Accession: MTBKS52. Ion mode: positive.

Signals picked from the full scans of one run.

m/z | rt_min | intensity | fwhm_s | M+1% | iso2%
504.457 | 14.95 | 1.8e1 | 4 | - | -
101.009 | 14.95 | 1.4e1 | 11 | - | -
536.519 | 14.96 | 2.3e1 | 5 | - | -
580.591 | 14.96 | 2.2e1 | 5 | - | -
512.519 | 14.96 | 1.9e1 | 5 | - | -
256.917 | 14.96 | 1.8e1 | 7 | - | -
172.992 | 14.96 | 1.0e1 | 5 | - | -
552.551 | 14.97 | 3.5e1 | 4 | - | -
465.269 | 14.97 | 2.7e1 | 3 | - | -
542.214 | 14.97 | 1.9e1 | 8 | - | -
518.483 | 14.97 | 1.8e1 | 3 | - | -
676.683 | 14.97 | 1.5e1 | 5 | - | -
244.887 | 14.97 | 1.4e1 | 4 | - | -
609.633 | 14.97 | 1.3e1 | 6 | - | -
137.972 | 14.97 | 1.3e1 | 5 | - | -
182.969 | 14.98 | 5.2e1 | 8 | - | -
634.628 | 14.98 | 3.0e1 | 5 | - | -
607.606 | 14.98 | 2.0e1 | 5 | - | -
547.526 | 14.98 | 1.5e1 | 4 | - | -
638.663 | 14.98 | 1.5e1 | 4 | - | -
545.205 | 14.98 | 1.0e1 | 4 | - | -
302.989 | 14.98 | 3.0e1 | 6 | - | -
449.269 | 14.98 | 2.4e1 | 8 | - | -
165.996 | 14.98 | 2.2e1 | 6 | - | -
550.527 | 14.98 | 2.1e1 | 4 | - | -
628.579 | 14.98 | 1.2e1 | 5 | - | -
623.653 | 14.98 | 1.1e1 | 4 | - | -
337.171 | 14.99 | 4.1e1 | 3 | - | -
639.165 | 14.99 | 1.9e1 | 5 | - | -
586.535 | 14.99 | 1.7e1 | 5 | - | -
508.268 | 14.99 | 1.6e1 | 5 | - | -
523.511 | 14.99 | 1.6e1 | 6 | - | -
492.460 | 14.99 | 1.5e1 | 8 | - | -
457.353 | 14.99 | 9.1e0 | 6 | - | -
506.484 | 15.00 | 2.7e1 | 5 | - | -
620.623 | 15.00 | 2.7e1 | 6 | - | -
484.482 | 15.00 | 2.1e1 | 5 | - | -
537.532 | 15.00 | 1.9e1 | 4 | - | -
588.555 | 15.00 | 1.6e1 | 3 | - | -
672.638 | 15.00 | 1.5e1 | 6 | - | -
544.499 | 15.00 | 1.4e1 | 5 | - | -
549.521 | 15.00 | 1.3e1 | 7 | - | -
336.314 | 15.00 | 1.1e1 | 3 | - | -
682.167 | 15.00 | 9.1e0 | 3 | - | -
560.527 | 15.01 | 2.5e1 | 11 | - | -
496.491 | 15.01 | 2.4e1 | 4 | - | -
646.631 | 15.01 | 2.1e1 | 4 | - | -
101.013 | 15.01 | 1.9e1 | 7 | - | -
520.493 | 15.01 | 1.7e1 | 4 | - | -
521.484 | 15.01 | 1.5e1 | 6 | - | -
494.830 | 15.01 | 1.3e1 | 7 | - | -
598.624 | 15.01 | 1.2e1 | 3 | - | -
582.224 | 15.01 | 1.2e1 | 5 | - | -
505.470 | 15.01 | 9.1e0 | 5 | - | -
553.567 | 15.01 | 9.1e0 | 6 | - | -
454.435 | 15.02 | 1.2e1 | 4 | - | -
284.914 | 15.03 | 4.6e1 | 7 | - | -
676.671 | 15.03 | 1.9e1 | 4 | 58 | -
113.970 | 15.03 | 1.8e1 | 10 | - | -
642.614 | 15.03 | 1.1e1 | 7 | - | -
185.989 | 15.03 | 1.0e1 | 4 | - | -
576.555 | 15.04 | 2.6e1 | 4 | - | -
354.340 | 15.04 | 1.3e1 | 4 | - | -
566.570 | 15.04 | 2.8e1 | 10 | - | -
466.445 | 15.04 | 2.0e1 | 7 | - | -
137.967 | 15.04 | 2.0e1 | 6 | - | -
494.471 | 15.04 | 2.0e1 | 3 | - | -
539.540 | 15.04 | 1.6e1 | 3 | - | -
494.819 | 15.04 | 1.3e1 | 5 | - | -
659.631 | 15.04 | 1.2e1 | 5 | - | -
535.513 | 15.04 | 1.1e1 | 5 | - | -
246.885 | 15.04 | 1.0e1 | 5 | - | -
241.890 | 15.05 | 2.9e1 | 10 | - | -
117.963 | 15.05 | 2.6e1 | 14 | - | -
644.620 | 15.05 | 1.9e1 | 7 | - | -
589.560 | 15.05 | 1.2e1 | 3 | - | -
625.658 | 15.05 | 1.0e1 | 3 | - | -
624.633 | 15.06 | 2.0e1 | 7 | - | -
590.565 | 15.06 | 2.0e1 | 5 | - | -
588.570 | 15.06 | 1.8e1 | 4 | - | -
565.554 | 15.06 | 1.7e1 | 5 | - | -
634.641 | 15.06 | 1.6e1 | 3 | - | -
567.582 | 15.06 | 1.4e1 | 4 | - | -
606.604 | 15.07 | 2.9e1 | 6 | - | -
543.210 | 15.07 | 2.2e1 | 9 | - | -
313.910 | 15.07 | 2.1e1 | 4 | - | -
678.696 | 15.07 | 1.3e1 | 5 | - | -
604.580 | 15.08 | 2.9e1 | 4 | - | -
534.504 | 15.08 | 2.3e1 | 7 | - | -
158.964 | 15.08 | 2.1e1 | 8 | - | -
650.662 | 15.08 | 1.7e1 | 13 | - | -
302.984 | 15.08 | 1.6e1 | 6 | - | -
664.670 | 15.08 | 1.3e1 | 4 | - | -
456.446 | 15.08 | 9.1e0 | 4 | - | -
519.468 | 15.08 | 9.1e0 | 3 | - | -
468.446 | 15.09 | 2.3e1 | 5 | - | -
588.548 | 15.09 | 2.3e1 | 6 | - | -
735.496 | 15.09 | 1.9e1 | 4 | - | -
563.549 | 15.09 | 1.6e1 | 5 | - | -
102.508 | 15.09 | 1.3e1 | 11 | - | -
113.967 | 15.09 | 2.8e1 | 10 | - | -
183.967 | 15.09 | 1.4e1 | 4 | - | -
178.999 | 15.09 | 1.1e1 | 12 | - | -
521.505 | 15.09 | 1.0e1 | 4 | - | -
165.995 | 15.10 | 4.3e1 | 9 | - | -
532.480 | 15.10 | 2.6e1 | 7 | - | -
520.490 | 15.10 | 2.5e1 | 5 | - | -
494.810 | 15.10 | 2.5e1 | 5 | - | -
523.270 | 15.10 | 9.1e0 | 5 | - | -
632.621 | 15.11 | 2.4e1 | 8 | - | -
518.473 | 15.11 | 2.1e1 | 5 | - | -
256.921 | 15.11 | 2.0e1 | 14 | - | -
547.509 | 15.11 | 1.5e1 | 5 | - | -
314.920 | 15.11 | 1.0e1 | 5 | - | -
564.556 | 15.12 | 2.9e1 | 7 | - | -
634.631 | 15.12 | 2.5e1 | 4 | - | -
620.627 | 15.12 | 2.2e1 | 4 | - | -
539.542 | 15.12 | 1.6e1 | 3 | - | -
187.989 | 15.12 | 1.3e1 | 6 | - | -
513.524 | 15.12 | 1.0e1 | 5 | - | -
576.561 | 15.13 | 2.6e1 | 5 | - | -
535.516 | 15.13 | 1.5e1 | 5 | - | -
620.607 | 15.14 | 2.8e1 | 5 | - | -
338.345 | 15.14 | 2.5e1 | 4 | - | -
532.491 | 15.14 | 1.9e1 | 5 | - | -
630.596 | 15.14 | 1.9e1 | 3 | - | -
674.663 | 15.14 | 1.9e1 | 5 | - | -
765.465 | 15.14 | 1.4e1 | 8 | - | -
401.292 | 15.14 | 1.4e1 | 3 | - | -
182.191 | 15.14 | 1.3e1 | 5 | - | -
601.536 | 15.14 | 1.1e1 | 4 | - | -
114.018 | 15.15 | 2.8e1 | 37 | - | -
137.968 | 15.15 | 2.0e1 | 5 | - | -
182.198 | 15.15 | 1.6e1 | 6 | - | -
125.971 | 15.15 | 1.2e1 | 5 | - | -
453.782 | 15.15 | 3.1e1 | 8 | - | -
167.992 | 15.16 | 1.8e1 | 6 | - | -
505.256 | 15.16 | 1.8e1 | 5 | - | -
617.578 | 15.16 | 1.2e1 | 3 | - | -
795.541 | 15.16 | 9.2e0 | 4 | - | -
128.957 | 15.16 | 9.1e0 | 3 | - | -
144.986 | 15.17 | 4.8e1 | 10 | - | -
548.522 | 15.17 | 3.3e1 | 14 | - | -
580.581 | 15.17 | 2.9e1 | 9 | - | -
496.482 | 15.17 | 2.8e1 | 7 | - | -
554.561 | 15.17 | 2.4e1 | 6 | - | -
688.681 | 15.17 | 1.7e1 | 6 | - | -
101.011 | 15.18 | 3.9e1 | 34 | - | -
588.561 | 15.18 | 2.9e1 | 4 | - | -
647.634 | 15.18 | 1.7e1 | 5 | - | -
649.638 | 15.18 | 1.5e1 | 3 | - | -
605.601 | 15.18 | 1.4e1 | 6 | - | -
534.515 | 15.19 | 2.7e1 | 7 | - | -
608.606 | 15.19 | 2.6e1 | 8 | - | -
614.570 | 15.19 | 1.9e1 | 3 | - | -
241.886 | 15.20 | 2.7e1 | 6 | - | -
523.511 | 15.20 | 2.1e1 | 4 | - | -
521.499 | 15.20 | 1.9e1 | 5 | - | -
484.493 | 15.20 | 1.8e1 | 8 | - | -
672.653 | 15.20 | 1.7e1 | 5 | - | -
497.485 | 15.20 | 1.5e1 | 4 | - | -
590.570 | 15.20 | 3.7e1 | 4 | - | -
510.503 | 15.20 | 3.7e1 | 3 | - | -
553.549 | 15.20 | 1.9e1 | 8 | - | -
533.490 | 15.20 | 1.5e1 | 2 | - | -
111.279 | 15.20 | 1.2e1 | 12 | - | -
656.615 | 15.20 | 1.1e1 | 5 | - | -
550.533 | 15.21 | 3.5e1 | 4 | - | -
117.965 | 15.21 | 2.9e1 | 14 | - | -
546.509 | 15.21 | 2.5e1 | 5 | - | -
586.539 | 15.21 | 2.0e1 | 7 | - | -
539.198 | 15.21 | 1.3e1 | 4 | - | -
627.566 | 15.21 | 1.1e1 | 4 | - | -
928.251 | 15.21 | 1.1e1 | 4 | - | -
101.510 | 15.22 | 4.2e1 | 31 | - | -
564.561 | 15.22 | 3.3e1 | 4 | - | -
608.622 | 15.22 | 3.1e1 | 15 | - | -
582.601 | 15.22 | 3.0e1 | 13 | - | -
140.962 | 15.22 | 2.9e1 | 6 | - | -
496.494 | 15.22 | 2.6e1 | 4 | - | -
482.457 | 15.22 | 2.2e1 | 4 | - | -
676.684 | 15.22 | 1.7e1 | 6 | - | -
715.202 | 15.22 | 1.2e1 | 3 | - | -
146.985 | 15.23 | 3.5e1 | 5 | - | -
551.532 | 15.23 | 2.3e1 | 3 | - | -
652.670 | 15.23 | 2.0e1 | 7 | - | -
480.449 | 15.23 | 1.8e1 | 6 | - | -
102.509 | 15.23 | 1.3e1 | 4 | - | -
680.714 | 15.23 | 1.3e1 | 5 | - | -
110.021 | 15.24 | 5.1e1 | 48 | - | -
566.563 | 15.24 | 3.7e1 | 4 | - | -
536.516 | 15.24 | 3.5e1 | 5 | - | -
142.992 | 15.24 | 3.4e1 | 5 | - | -
453.792 | 15.24 | 3.3e1 | 6 | - | -
604.591 | 15.24 | 3.2e1 | 6 | - | -
637.645 | 15.24 | 1.9e1 | 7 | - | -
573.513 | 15.24 | 1.8e1 | 6 | - | -
873.436 | 15.24 | 1.4e1 | 6 | - | -
454.434 | 15.24 | 1.2e1 | 7 | - | -
548.519 | 15.25 | 3.3e1 | 5 | - | -
591.272 | 15.25 | 3.2e1 | 5 | - | -
558.508 | 15.25 | 2.1e1 | 4 | - | -
778.566 | 15.25 | 1.5e1 | 3 | - | -
549.535 | 15.25 | 1.4e1 | 6 | - | -
690.694 | 15.25 | 1.4e1 | 11 | - | -
504.462 | 15.25 | 1.3e1 | 4 | - | -
507.487 | 15.25 | 1.2e1 | 2 | - | -
706.720 | 15.25 | 1.1e1 | 5 | - | -
550.543 | 15.26 | 4.7e1 | 11 | - | -
223.992 | 15.26 | 4.5e1 | 6 | - | -
562.541 | 15.26 | 3.2e1 | 6 | - | -
596.618 | 15.26 | 3.0e1 | 19 | - | -
662.661 | 15.26 | 2.5e1 | 11 | - | -
156.996 | 15.26 | 2.2e1 | 23 | - | -
579.574 | 15.26 | 2.2e1 | 7 | - | -
674.675 | 15.26 | 2.1e1 | 4 | - | -
686.655 | 15.26 | 1.5e1 | 4 | - | -
555.573 | 15.26 | 1.4e1 | 4 | - | -
547.502 | 15.26 | 1.3e1 | 6 | - | -
284.919 | 15.26 | 4.7e1 | 27 | - | -
244.894 | 15.26 | 2.1e1 | 4 | - | -
571.504 | 15.26 | 2.1e1 | 4 | - | -
467.286 | 15.26 | 1.9e1 | 5 | - | -
124.968 | 15.26 | 1.8e1 | 10 | - | -
427.303 | 15.26 | 1.6e1 | 3 | - | -
137.967 | 15.26 | 1.4e1 | 3 | - | -
514.543 | 15.26 | 1.1e1 | 17 | - | -
497.495 | 15.26 | 1.1e1 | 6 | - | -
165.996 | 15.27 | 4.9e1 | 20 | - | -
113.968 | 15.27 | 3.2e1 | 27 | - | -
494.819 | 15.27 | 2.5e1 | 11 | - | -
246.883 | 15.27 | 1.5e1 | 4 | - | -
113.521 | 15.27 | 1.4e1 | 10 | - | -
700.674 | 15.27 | 1.1e1 | 6 | - | -
354.936 | 15.27 | 1.1e1 | 4 | - | -
622.632 | 15.28 | 3.7e1 | 8 | 60 | -
508.493 | 15.28 | 3.4e1 | 2 | - | -
664.684 | 15.28 | 2.1e1 | 11 | - | -
765.477 | 15.28 | 1.4e1 | 4 | - | -
668.602 | 15.28 | 9.8e0 | 6 | - | -
563.530 | 15.29 | 2.5e1 | 3 | - | -
313.908 | 15.29 | 2.3e1 | 10 | - | -
498.512 | 15.29 | 2.1e1 | 4 | - | -
532.489 | 15.29 | 2.0e1 | 4 | - | -
567.576 | 15.29 | 1.8e1 | 3 | - | -
558.496 | 15.29 | 1.7e1 | 12 | - | -
569.583 | 15.29 | 1.4e1 | 6 | - | -
245.886 | 15.30 | 4.4e1 | 15 | - | -
138.985 | 15.30 | 3.4e1 | 11 | - | -
632.613 | 15.30 | 3.0e1 | 8 | - | -
560.524 | 15.30 | 2.8e1 | 14 | - | -
537.524 | 15.30 | 2.5e1 | 12 | - | -
658.646 | 15.30 | 2.1e1 | 5 | - | -
103.961 | 15.30 | 1.8e1 | 7 | - | -
760.551 | 15.30 | 1.7e1 | 6 | - | -
587.549 | 15.30 | 1.2e1 | 6 | - | -
158.967 | 15.31 | 2.5e1 | 11 | - | -
603.570 | 15.31 | 1.8e1 | 8 | - | -
111.281 | 15.31 | 1.7e1 | 7 | - | -
575.540 | 15.31 | 1.7e1 | 4 | - | -
665.688 | 15.31 | 1.2e1 | 8 | - | -
105.959 | 15.31 | 1.1e1 | 7 | - | -
201.981 | 15.31 | 1.0e1 | 3 | - | -
165.993 | 15.31 | 4.7e1 | 4 | - | -
371.105 | 15.31 | 4.1e1 | 3 | - | -
559.137 | 15.31 | 3.5e1 | 3 | - | -
494.473 | 15.31 | 2.3e1 | 6 | - | -
538.541 | 15.32 | 4.6e1 | 13 | - | -
688.676 | 15.32 | 1.9e1 | 4 | - | -
676.673 | 15.32 | 1.8e1 | 6 | - | -
589.550 | 15.32 | 1.7e1 | 6 | - | -
535.526 | 15.32 | 1.4e1 | 7 | - | -
626.655 | 15.32 | 1.1e1 | 4 | - | -
592.583 | 15.33 | 4.0e1 | 23 | - | -
510.510 | 15.33 | 3.6e1 | 6 | - | -
620.621 | 15.33 | 2.9e1 | 9 | - | -
532.501 | 15.33 | 2.4e1 | 4 | - | -
674.665 | 15.33 | 2.0e1 | 6 | - | -
592.593 | 15.34 | 4.1e1 | 4 | - | -
576.555 | 15.34 | 3.5e1 | 8 | - | -
146.983 | 15.34 | 3.0e1 | 4 | - | -
648.657 | 15.34 | 2.9e1 | 4 | - | -
658.640 | 15.34 | 2.0e1 | 5 | - | -
656.628 | 15.34 | 1.6e1 | 4 | - | -
112.973 | 15.34 | 1.2e1 | 7 | - | -
574.544 | 15.35 | 3.5e1 | 3 | - | -
313.913 | 15.35 | 2.4e1 | 4 | - | -
765.470 | 15.35 | 2.0e1 | 4 | - | -
706.748 | 15.35 | 9.1e0 | 4 | - | -
453.798 | 15.36 | 3.4e1 | 5 | - | -
338.348 | 15.36 | 3.0e1 | 3 | - | -
795.588 | 15.36 | 2.9e1 | 9 | - | -
573.527 | 15.36 | 1.5e1 | 5 | - | -
565.558 | 15.36 | 2.6e1 | 10 | - | -
563.525 | 15.36 | 2.5e1 | 5 | - | -
100.962 | 15.36 | 2.5e1 | 13 | - | -
506.470 | 15.36 | 2.2e1 | 6 | - | -
614.572 | 15.36 | 1.8e1 | 5 | - | -
597.626 | 15.36 | 1.7e1 | 7 | - | -
481.325 | 15.36 | 1.6e1 | 6 | - | -
715.211 | 15.36 | 1.6e1 | 13 | - | -
128.957 | 15.36 | 1.1e1 | 5 | - | -
540.561 | 15.37 | 3.3e1 | 4 | - | -
568.578 | 15.37 | 3.2e1 | 16 | - | -
138.981 | 15.37 | 3.0e1 | 5 | - | -
634.639 | 15.37 | 2.6e1 | 6 | - | -
542.554 | 15.37 | 2.0e1 | 5 | - | -
140.966 | 15.37 | 2.0e1 | 5 | - | -
675.671 | 15.37 | 2.0e1 | 5 | - | -
715.196 | 15.37 | 1.5e1 | 5 | - | -
536.524 | 15.38 | 4.6e1 | 17 | - | -
511.507 | 15.38 | 2.4e1 | 7 | - | -
146.988 | 15.38 | 2.1e1 | 4 | - | -
558.510 | 15.38 | 2.0e1 | 4 | - | -
659.626 | 15.38 | 1.7e1 | 5 | - | -
499.506 | 15.38 | 1.5e1 | 5 | - | -
500.525 | 15.38 | 1.4e1 | 6 | - | -
796.580 | 15.38 | 1.4e1 | 4 | - | -
478.449 | 15.38 | 1.1e1 | 5 | - | -
566.573 | 15.39 | 4.7e1 | 11 | - | -
578.571 | 15.39 | 4.2e1 | 18 | - | -
549.523 | 15.39 | 2.1e1 | 7 | - | -
113.519 | 15.39 | 2.0e1 | 8 | - | -
167.991 | 15.39 | 1.8e1 | 10 | - | -
102.091 | 15.39 | 1.4e1 | 5 | - | -
466.444 | 15.39 | 1.4e1 | 3 | - | -
516.451 | 15.39 | 1.1e1 | 6 | - | -
794.584 | 15.40 | 4.6e1 | 12 | - | -
546.512 | 15.40 | 3.2e1 | 24 | - | -
117.968 | 15.40 | 2.0e1 | 4 | - | -
533.487 | 15.40 | 1.6e1 | 4 | - | -
521.482 | 15.40 | 1.6e1 | 6 | - | -
550.534 | 15.41 | 4.6e1 | 10 | - | -
594.604 | 15.41 | 4.0e1 | 10 | - | -
651.669 | 15.41 | 1.6e1 | 5 | - | -
399.313 | 15.41 | 1.1e1 | 6 | - | -
282.914 | 15.41 | 1.0e1 | 3 | - | -
552.551 | 15.42 | 4.4e1 | 13 | - | -
508.492 | 15.42 | 3.0e1 | 3 | - | -
525.525 | 15.42 | 1.7e1 | 4 | - | -
534.501 | 15.43 | 3.4e1 | 10 | - | -
632.627 | 15.43 | 3.4e1 | 9 | - | -
647.645 | 15.43 | 2.1e1 | 4 | - | -
645.622 | 15.43 | 2.0e1 | 12 | - | -
256.920 | 15.43 | 1.8e1 | 4 | - | -
621.627 | 15.43 | 1.8e1 | 4 | - | -
628.585 | 15.43 | 1.8e1 | 8 | - | -
668.621 | 15.43 | 1.6e1 | 4 | - | -
223.993 | 15.44 | 4.8e1 | 25 | - | -
589.562 | 15.44 | 1.9e1 | 7 | - | -
535.515 | 15.44 | 1.9e1 | 6 | - | -
586.540 | 15.44 | 1.8e1 | 7 | - | -
556.576 | 15.44 | 1.8e1 | 6 | - | -
518.477 | 15.44 | 1.6e1 | 3 | - | -
561.517 | 15.44 | 1.6e1 | 6 | - | -
584.620 | 15.44 | 1.3e1 | 7 | - | -
763.507 | 15.44 | 1.1e1 | 4 | - | -
604.589 | 15.45 | 4.2e1 | 17 | - | -
567.572 | 15.45 | 2.5e1 | 9 | - | -
138.983 | 15.45 | 2.4e1 | 12 | - | -
765.476 | 15.45 | 1.7e1 | 4 | - | -
596.620 | 15.46 | 3.8e1 | 6 | - | -
602.573 | 15.46 | 3.7e1 | 12 | - | -
512.526 | 15.46 | 2.9e1 | 7 | - | -
631.607 | 15.46 | 2.1e1 | 4 | - | -
688.682 | 15.46 | 1.8e1 | 3 | - | -
541.556 | 15.46 | 1.5e1 | 9 | - | -
313.277 | 15.47 | 2.3e1 | 5 | - | -
570.598 | 15.47 | 2.1e1 | 7 | - | -
778.551 | 15.47 | 1.9e1 | 8 | - | -
538.536 | 15.47 | 5.1e1 | 11 | - | -
548.516 | 15.47 | 3.5e1 | 7 | - | -
563.538 | 15.47 | 2.9e1 | 4 | - | -
672.642 | 15.47 | 2.7e1 | 5 | - | -
520.491 | 15.47 | 2.5e1 | 8 | - | -
484.502 | 15.47 | 2.0e1 | 4 | - | -
623.645 | 15.47 | 2.0e1 | 4 | - | -
383.280 | 15.47 | 1.5e1 | 3 | - | -
338.348 | 15.48 | 3.5e1 | 4 | - | -
646.630 | 15.48 | 3.3e1 | 7 | - | -
146.986 | 15.48 | 3.1e1 | 17 | - | -
658.633 | 15.48 | 2.8e1 | 7 | - | -
676.668 | 15.48 | 2.4e1 | 4 | - | -
593.585 | 15.48 | 2.2e1 | 10 | - | -
716.700 | 15.48 | 1.6e1 | 5 | - | -
399.307 | 15.48 | 1.4e1 | 4 | - | -
669.621 | 15.48 | 1.1e1 | 4 | - | -
440.363 | 15.48 | 9.1e0 | 6 | - | -
634.642 | 15.49 | 3.4e1 | 5 | - | -
563.552 | 15.49 | 2.8e1 | 3 | - | -
140.964 | 15.49 | 2.2e1 | 7 | - | -
595.610 | 15.49 | 2.1e1 | 11 | - | -
117.960 | 15.49 | 2.0e1 | 4 | - | -
700.673 | 15.49 | 1.7e1 | 3 | - | -
526.429 | 15.49 | 1.6e1 | 3 | - | -
137.971 | 15.49 | 1.5e1 | 6 | - | -
102.511 | 15.49 | 1.2e1 | 13 | - | -
634.631 | 15.50 | 4.2e1 | 9 | - | -
636.650 | 15.50 | 3.8e1 | 11 | - | -
549.518 | 15.50 | 2.6e1 | 4 | - | -
